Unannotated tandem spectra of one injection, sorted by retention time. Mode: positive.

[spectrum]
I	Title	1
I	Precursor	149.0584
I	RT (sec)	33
83.0531 : 1 / 105.0329 : 10 / 123.0212 : 2 / 131.0916 : 1 / 132.0029 : 2 / 133.0712 : 1
134.0235 : 2 / 137.0456 : 2 / 138.0499 : 1 / 149.0590 : 100

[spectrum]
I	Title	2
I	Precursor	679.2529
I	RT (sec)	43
337.1059 : 65 / 365.1363 : 100 / 366.1418 : 23 / 367.1458 : 12 / 368.9687 : 5 / 440.6729 : 5
490.0359 : 5 / 509.5430 : 6 / 516.9553 : 5 / 525.7677 : 7

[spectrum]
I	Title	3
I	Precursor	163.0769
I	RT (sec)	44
105.0339 : 24 / 105.0716 : 9 / 115.0524 : 11 / 117.9784 : 7 / 136.9579 : 9 / 139.0390 : 9
144.0479 : 8 / 163.0736 : 100

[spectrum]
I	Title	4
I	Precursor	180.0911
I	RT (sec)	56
95.9738 : 9 / 118.0434 : 9 / 125.0926 : 9 / 127.0552 : 11 / 141.0253 : 10 / 143.1099 : 7
150.9624 : 8 / 171.0871 : 77 / 174.9834 : 8 / 180.0906 : 100

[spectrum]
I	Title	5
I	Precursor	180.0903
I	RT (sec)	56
118.0473 : 5 / 123.0328 : 5 / 129.0263 : 5 / 143.1102 : 7 / 144.0605 : 12 / 162.1399 : 7
170.0624 : 6 / 171.0853 : 51 / 173.0479 : 8 / 180.0910 : 100

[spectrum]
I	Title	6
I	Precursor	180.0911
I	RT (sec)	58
81.0735 : 6 / 139.0614 : 8 / 144.0635 : 7 / 147.0485 : 7 / 150.9785 : 8 / 169.0484 : 7
171.0871 : 100 / 172.0790 : 14 / 172.8653 : 9 / 180.0896 : 64

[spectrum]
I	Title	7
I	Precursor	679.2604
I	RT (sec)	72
192.9736 : 4 / 236.9644 : 6 / 337.1021 : 51 / 338.1056 : 17 / 339.0733 : 5 / 339.1109 : 6
365.1345 : 100 / 366.1387 : 16 / 476.0195 : 5 / 584.8799 : 4

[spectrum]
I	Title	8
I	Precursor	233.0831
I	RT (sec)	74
83.0563 : 5 / 105.0311 : 6 / 156.0943 : 5 / 185.9804 : 3 / 208.9732 : 5 / 209.0623 : 6
214.9365 : 5 / 215.0245 : 11 / 229.9929 : 6 / 233.0793 : 100

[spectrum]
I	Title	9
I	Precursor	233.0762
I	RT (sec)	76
105.0346 : 13 / 144.9924 : 5 / 178.9991 : 7 / 185.1204 : 4 / 209.0627 : 9 / 210.9203 : 4
215.0277 : 6 / 228.9667 : 4 / 229.9221 : 4 / 233.0774 : 100

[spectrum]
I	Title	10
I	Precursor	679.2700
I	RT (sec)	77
337.1059 : 91 / 338.1076 : 19 / 342.3076 : 6 / 365.1345 : 100 / 366.1400 : 34 / 513.9265 : 6
547.4749 : 5 / 574.0623 : 6 / 586.9208 : 5 / 607.6136 : 9

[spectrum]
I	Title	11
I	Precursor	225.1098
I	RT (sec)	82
105.0312 : 17 / 111.0257 : 8 / 136.0276 : 9 / 137.0950 : 8 / 140.9734 : 8 / 178.9998 : 8
182.9818 : 9 / 197.0755 : 9 / 223.2674 : 8 / 225.1094 : 100

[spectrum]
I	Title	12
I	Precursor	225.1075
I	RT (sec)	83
105.0180 : 5 / 126.0566 : 7 / 179.9808 : 8 / 182.9877 : 9 / 184.9899 : 12 / 200.9758 : 6
207.0988 : 12 / 213.9859 : 9 / 214.1127 : 9 / 225.1081 : 100

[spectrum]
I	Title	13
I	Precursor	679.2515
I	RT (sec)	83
182.9988 : 5 / 288.9178 : 8 / 337.1041 : 36 / 338.1093 : 9 / 365.1359 : 100 / 366.1378 : 14
400.9633 : 5 / 412.9899 : 4 / 600.9777 : 4 / 637.5538 : 4

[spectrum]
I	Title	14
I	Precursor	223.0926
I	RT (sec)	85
85.1025 : 11 / 109.0264 : 10 / 113.9651 : 11 / 170.9692 : 10 / 171.0452 : 15 / 196.8627 : 16
199.0279 : 10 / 205.1299 : 19 / 218.0296 : 13 / 223.0919 : 100

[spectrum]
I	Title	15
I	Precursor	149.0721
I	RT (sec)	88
105.0330 : 100 / 106.0384 : 23 / 117.0103 : 6 / 126.0423 : 12 / 130.0022 : 7 / 134.0361 : 9
135.0468 : 7

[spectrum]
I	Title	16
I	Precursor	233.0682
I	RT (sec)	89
81.0373 : 38 / 105.0333 : 100 / 107.0456 : 38 / 145.0141 : 32 / 201.0621 : 30 / 205.0746 : 51
215.0228 : 93 / 216.0210 : 35 / 216.1716 : 49 / 219.0658 : 39

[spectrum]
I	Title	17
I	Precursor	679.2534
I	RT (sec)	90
243.0979 : 4 / 258.0304 : 4 / 276.0322 : 4 / 337.1072 : 41 / 338.1090 : 18 / 365.1356 : 100
365.7440 : 4 / 366.1400 : 24 / 558.2902 : 4 / 602.1208 : 4

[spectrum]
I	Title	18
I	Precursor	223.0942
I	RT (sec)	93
143.1168 : 4 / 152.1069 : 4 / 177.9828 : 4 / 190.8337 : 6 / 194.0692 : 6 / 198.9573 : 5
205.0743 : 5 / 219.0620 : 6 / 221.0272 : 4 / 223.0920 : 100

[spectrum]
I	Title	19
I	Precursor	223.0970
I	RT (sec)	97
113.0238 : 66 / 141.9588 : 48 / 154.9397 : 50 / 163.1108 : 55 / 181.0830 : 100 / 182.9595 : 91
197.0093 : 36 / 211.9933 : 50

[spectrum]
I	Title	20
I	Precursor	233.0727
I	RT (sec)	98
105.0364 : 9 / 138.0967 : 4 / 172.1264 : 4 / 188.0304 : 4 / 197.0164 : 5 / 209.0079 : 6
209.0634 : 11 / 210.9345 : 6 / 211.0389 : 4 / 233.0758 : 100

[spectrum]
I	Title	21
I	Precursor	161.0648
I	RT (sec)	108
74.9509 : 11 / 97.9675 : 7 / 105.0344 : 21 / 116.9730 : 5 / 123.0789 : 7 / 138.0447 : 9
139.0341 : 7 / 139.0599 : 15 / 161.0652 : 100

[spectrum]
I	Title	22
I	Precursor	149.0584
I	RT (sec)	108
105.0333 : 29 / 107.0091 : 1 / 135.1040 : 2 / 149.0590 : 100

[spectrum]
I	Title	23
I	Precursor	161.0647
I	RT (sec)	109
105.0296 : 8 / 113.9604 : 9 / 119.9464 : 7 / 123.0796 : 5 / 126.0446 : 11 / 135.0512 : 5
139.0538 : 15 / 141.9545 : 10 / 142.0918 : 4 / 161.0666 : 100

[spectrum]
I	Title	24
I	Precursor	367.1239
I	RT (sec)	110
106.0357 : 5 / 122.0371 : 4 / 156.9802 : 6 / 157.1176 : 5 / 171.0991 : 4 / 172.9539 : 4
321.0728 : 4 / 321.1166 : 11 / 329.0444 : 4 / 365.1366 : 100

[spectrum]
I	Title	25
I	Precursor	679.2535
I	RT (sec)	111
249.0983 : 7 / 308.8698 : 7 / 337.0747 : 14 / 337.1048 : 98 / 338.1089 : 34 / 365.1340 : 100
366.1359 : 43 / 412.0752 : 8 / 519.5073 : 7 / 522.0758 : 8

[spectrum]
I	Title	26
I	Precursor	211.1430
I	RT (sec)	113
105.0306 : 38 / 130.0901 : 9 / 132.8971 : 7 / 149.0604 : 85 / 150.0624 : 8 / 165.1395 : 10
193.1325 : 100 / 194.1399 : 17 / 195.1316 : 9 / 211.1459 : 96

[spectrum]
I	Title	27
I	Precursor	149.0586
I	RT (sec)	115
105.0329 : 27 / 117.0906 : 2 / 120.0795 : 3 / 120.9477 : 3 / 135.1052 : 4 / 143.0439 : 3
149.0592 : 100

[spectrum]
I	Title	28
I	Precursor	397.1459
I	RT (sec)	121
167.0676 : 11 / 209.0778 : 8 / 235.0903 : 9 / 235.1171 : 7 / 285.0636 : 7 / 320.1152 : 6
337.1093 : 11 / 337.2115 : 6 / 345.1292 : 6 / 397.1440 : 100

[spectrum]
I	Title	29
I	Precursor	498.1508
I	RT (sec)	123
153.0559 : 17 / 154.0651 : 8 / 185.0797 : 100 / 197.0826 : 18 / 209.0800 : 20 / 227.0985 : 10
281.1060 : 9 / 337.1028 : 10 / 453.1385 : 7 / 498.1504 : 52

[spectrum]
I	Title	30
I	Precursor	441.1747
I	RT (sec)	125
163.0359 : 6 / 177.0558 : 5 / 186.9654 : 6 / 233.0817 : 5 / 266.0879 : 5 / 272.2849 : 4
315.1413 : 7 / 384.9260 : 5 / 409.0078 : 5 / 441.1719 : 100

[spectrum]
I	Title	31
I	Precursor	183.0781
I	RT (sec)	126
82.9788 : 2 / 105.0689 : 2 / 116.0641 : 2 / 126.0451 : 4 / 139.0503 : 13 / 150.0569 : 2
153.0942 : 3 / 159.9676 : 5 / 161.0646 : 13 / 183.0780 : 100

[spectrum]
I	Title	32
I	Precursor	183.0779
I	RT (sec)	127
123.1194 : 2 / 137.0082 : 2 / 139.0488 : 2 / 157.0016 : 2 / 159.9673 : 9 / 161.0639 : 12
163.0269 : 6 / 164.0436 : 3 / 181.0348 : 6 / 183.0779 : 100

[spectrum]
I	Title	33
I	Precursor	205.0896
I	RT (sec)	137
105.0322 : 2 / 126.0433 : 3 / 137.0106 : 2 / 139.0524 : 6 / 145.0164 : 2 / 161.0639 : 12
163.0280 : 6 / 181.0384 : 2 / 183.0795 : 20 / 205.0913 : 100

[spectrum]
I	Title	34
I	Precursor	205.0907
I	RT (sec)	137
134.9466 : 1 / 139.0519 : 3 / 145.0193 : 2 / 161.0636 : 14 / 163.0270 : 6 / 174.0777 : 1
181.0366 : 4 / 183.0524 : 1 / 183.0785 : 24 / 205.0908 : 100

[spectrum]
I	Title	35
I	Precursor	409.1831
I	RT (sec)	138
106.0241 : 2 / 125.0438 : 2 / 223.1124 : 2 / 253.0420 : 2 / 277.0891 : 2 / 366.1201 : 1
402.8057 : 1 / 407.0924 : 2 / 407.1823 : 1 / 409.1830 : 100

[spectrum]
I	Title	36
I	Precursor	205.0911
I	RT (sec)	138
90.0146 : 1 / 117.0357 : 2 / 126.0450 : 4 / 145.0160 : 2 / 148.0569 : 3 / 161.0644 : 14
181.0448 : 3 / 183.0773 : 12 / 194.0385 : 1 / 205.0905 : 100

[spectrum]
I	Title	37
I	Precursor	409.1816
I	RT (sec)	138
165.0605 : 3 / 236.0773 : 3 / 266.1014 : 3 / 285.0264 : 3 / 339.0748 : 3 / 349.1821 : 11
398.7144 : 3 / 407.1851 : 52 / 407.2941 : 4 / 409.1815 : 100

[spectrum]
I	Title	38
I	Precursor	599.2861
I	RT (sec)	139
250.1174 : 11 / 283.1520 : 83 / 284.1567 : 9 / 337.1078 : 34 / 338.0979 : 10 / 383.2617 : 9
387.1147 : 12 / 437.2116 : 9 / 438.2380 : 15 / 599.2877 : 100

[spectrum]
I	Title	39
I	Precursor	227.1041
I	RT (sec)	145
139.0499 : 2 / 161.0650 : 6 / 163.0284 : 4 / 181.0373 : 2 / 183.0771 : 10 / 189.0423 : 2
205.0908 : 15 / 207.0538 : 5 / 225.0630 : 2 / 227.1031 : 100

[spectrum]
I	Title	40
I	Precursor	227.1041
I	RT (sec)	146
105.0328 : 3 / 145.0164 : 5 / 148.0540 : 3 / 161.0641 : 11 / 183.0795 : 13 / 205.0909 : 26
206.0914 : 4 / 207.0528 : 14 / 209.1545 : 5 / 227.1042 : 100

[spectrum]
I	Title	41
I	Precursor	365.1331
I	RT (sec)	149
122.0603 : 4 / 152.0618 : 3 / 215.0255 : 3 / 219.1029 : 6 / 234.1260 : 12 / 247.1375 : 3
251.1072 : 3 / 279.1448 : 3 / 363.1976 : 4 / 365.1362 : 100

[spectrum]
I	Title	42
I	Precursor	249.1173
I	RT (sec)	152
145.0159 : 4 / 161.0646 : 8 / 163.0277 : 5 / 183.0779 : 6 / 189.0416 : 5 / 205.0903 : 6
207.0550 : 7 / 227.1042 : 18 / 233.0689 : 4 / 249.1171 : 100

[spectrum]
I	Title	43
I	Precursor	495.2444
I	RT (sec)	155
211.0709 : 45 / 237.0902 : 29 / 253.0854 : 31 / 259.1075 : 20 / 277.1223 : 64 / 278.1293 : 18
295.1304 : 69 / 296.1362 : 21 / 313.1409 : 29 / 495.2426 : 100

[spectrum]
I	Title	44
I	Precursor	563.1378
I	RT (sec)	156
249.1082 : 18 / 250.0791 : 17 / 251.1258 : 20 / 282.0730 : 14 / 337.1027 : 100 / 338.1121 : 19
365.1307 : 12 / 386.8272 : 12 / 560.3049 : 13 / 563.1415 : 59

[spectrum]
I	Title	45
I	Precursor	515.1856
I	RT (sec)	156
181.0490 : 100 / 182.0496 : 12 / 199.0590 : 6 / 265.1283 : 6 / 267.1554 : 9 / 313.1888 : 6
343.1079 : 14 / 438.1679 : 6 / 480.2488 : 7 / 515.1860 : 15

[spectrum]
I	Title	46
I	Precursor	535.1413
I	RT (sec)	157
165.0780 : 12 / 169.0829 : 9 / 193.0452 : 10 / 220.0523 : 9 / 298.0281 : 10 / 338.1072 : 10
431.1395 : 11 / 532.2543 : 12 / 533.1219 : 56 / 535.1353 : 100

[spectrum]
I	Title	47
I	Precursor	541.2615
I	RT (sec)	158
89.0569 : 1 / 124.0403 : 1 / 219.1014 : 3 / 369.0584 : 1 / 469.5288 : 1 / 505.4296 : 1
507.4964 : 1 / 539.1992 : 1 / 539.2645 : 3 / 541.2626 : 100

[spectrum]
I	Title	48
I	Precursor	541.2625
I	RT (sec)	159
85.0298 : 2 / 93.0690 : 1 / 151.0403 : 2 / 174.0591 : 1 / 181.0494 : 1 / 337.1034 : 3
344.1079 : 2 / 507.5067 : 4 / 539.2670 : 6 / 541.2618 : 100

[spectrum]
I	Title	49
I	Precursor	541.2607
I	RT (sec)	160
181.0486 : 6 / 283.1545 : 5 / 337.0965 : 7 / 389.1125 : 4 / 457.1634 : 4 / 481.2639 : 7
498.4927 : 7 / 538.2647 : 4 / 539.2671 : 95 / 541.2601 : 100

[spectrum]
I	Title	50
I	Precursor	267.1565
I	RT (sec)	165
144.0543 : 1 / 159.0786 : 1 / 187.0748 : 1 / 189.0898 : 1 / 231.1410 : 1 / 249.1117 : 12
249.1493 : 1 / 250.1142 : 2 / 265.1387 : 1 / 267.1560 : 100

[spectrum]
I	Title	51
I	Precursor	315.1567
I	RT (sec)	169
105.0337 : 8 / 149.0592 : 100 / 150.0629 : 12 / 196.0849 : 3 / 207.0548 : 4 / 233.0688 : 6
251.0792 : 5 / 277.0955 : 9 / 293.1438 : 8 / 315.1564 : 86

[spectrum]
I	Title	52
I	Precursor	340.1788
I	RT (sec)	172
89.0584 : 3 / 105.0332 : 2 / 133.0848 : 2 / 163.0760 : 3 / 182.0753 : 1 / 221.1354 : 1
315.6735 : 1 / 338.1068 : 5 / 338.1667 : 2 / 340.1788 : 100

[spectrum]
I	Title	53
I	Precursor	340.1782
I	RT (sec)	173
89.0594 : 3 / 105.0337 : 6 / 116.0610 : 2 / 163.0766 : 6 / 297.1118 : 2 / 314.0761 : 2
321.3242 : 2 / 338.1083 : 20 / 338.1643 : 3 / 340.1783 : 100

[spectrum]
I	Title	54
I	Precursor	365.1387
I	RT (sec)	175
208.0975 : 2 / 218.1305 : 2 / 236.1400 : 3 / 303.0954 : 4 / 307.1480 : 4 / 327.2111 : 3
345.1967 : 3 / 363.0376 : 3 / 363.1903 : 3 / 365.1374 : 100

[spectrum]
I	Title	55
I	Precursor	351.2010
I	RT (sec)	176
89.0593 : 99 / 107.0676 : 21 / 133.0851 : 100 / 144.0776 : 46 / 166.0903 : 75 / 175.0931 : 15
177.1128 : 69 / 188.1030 : 67 / 210.1091 : 17 / 349.1950 : 17

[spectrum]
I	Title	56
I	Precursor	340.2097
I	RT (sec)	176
80.0545 : 47 / 89.0596 : 100 / 102.0687 : 24 / 133.0848 : 60 / 146.0973 : 19 / 155.1000 : 15
163.0743 : 33 / 177.1118 : 57 / 199.1254 : 13 / 338.1065 : 88

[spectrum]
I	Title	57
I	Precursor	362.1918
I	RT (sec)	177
89.0622 : 2 / 161.0618 : 2 / 163.0748 : 8 / 164.0759 : 2 / 188.1010 : 4 / 254.1327 : 2
271.0905 : 2 / 294.8114 : 1 / 311.1374 : 1 / 362.1926 : 100

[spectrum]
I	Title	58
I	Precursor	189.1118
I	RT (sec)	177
83.0870 : 8 / 97.1007 : 26 / 98.1025 : 4 / 107.0824 : 13 / 125.0944 : 50 / 126.0984 : 7
143.1052 : 7 / 171.1038 : 29 / 183.9731 : 5 / 189.1098 : 100

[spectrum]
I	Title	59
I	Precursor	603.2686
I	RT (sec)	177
209.0487 : 5 / 227.0598 : 15 / 245.0683 : 31 / 246.0738 : 3 / 263.0795 : 47 / 264.0782 : 4
415.1634 : 100 / 416.1664 : 16 / 417.1626 : 8 / 433.1713 : 5

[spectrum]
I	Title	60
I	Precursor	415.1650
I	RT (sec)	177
123.0444 : 14 / 153.0248 : 10 / 163.0381 : 46 / 171.0345 : 15 / 189.0399 : 10 / 227.0576 : 18
245.0687 : 52 / 263.0811 : 83 / 263.1269 : 14 / 415.1601 : 100

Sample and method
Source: Homo sapiens
Instrument: maXis
Material: feces
Study: Danone fermentation study
Tags: fecal, fermentation, fermented foods
